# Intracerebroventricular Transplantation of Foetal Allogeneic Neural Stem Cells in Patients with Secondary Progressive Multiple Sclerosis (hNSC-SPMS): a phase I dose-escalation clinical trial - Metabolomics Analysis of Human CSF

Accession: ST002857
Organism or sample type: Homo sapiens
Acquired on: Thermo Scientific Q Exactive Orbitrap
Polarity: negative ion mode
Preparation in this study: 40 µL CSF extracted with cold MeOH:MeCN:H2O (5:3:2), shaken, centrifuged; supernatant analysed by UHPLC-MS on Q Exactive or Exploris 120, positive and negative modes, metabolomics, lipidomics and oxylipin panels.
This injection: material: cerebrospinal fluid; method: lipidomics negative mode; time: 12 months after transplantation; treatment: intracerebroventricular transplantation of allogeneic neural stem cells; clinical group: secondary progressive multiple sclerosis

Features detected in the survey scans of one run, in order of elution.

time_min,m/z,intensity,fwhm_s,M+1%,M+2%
4.88,143.0815,5.6e3,4,-,-
4.88,137.0345,5.2e3,5,-,-
4.88,449.0616,9.3e3,12,-,-
4.88,225.1494,7.0e3,9,-,-
4.88,191.1283,5.9e3,4,-,-
4.88,205.0066,5.4e3,5,-,-
4.90,272.8836,8.1e3,7,-,-
4.90,310.9354,8.0e3,11,-,-
4.90,331.9592,7.0e3,4,-,-
4.90,302.9169,6.7e3,4,-,-
4.91,507.0852,8.2e3,2,-,-
4.91,268.8604,6.0e3,3,-,-
4.92,221.0246,1.1e4,11,-,-
4.92,129.0909,6.1e3,4,-,-
4.92,341.2083,4.9e3,5,-,-
4.93,334.8966,7.6e3,5,-,-
4.93,204.1236,7.2e3,3,-,-
4.93,167.0705,7.0e3,4,-,-
4.93,161.9127,6.4e3,3,-,-
4.93,268.1670,6.3e3,3,-,-
4.94,185.1289,5.9e3,3,-,-
4.95,207.0879,6.6e3,3,-,-
4.95,204.0775,6.6e3,4,-,-
4.95,276.1720,6.4e3,2,-,-
4.96,294.1464,5.4e3,4,-,-
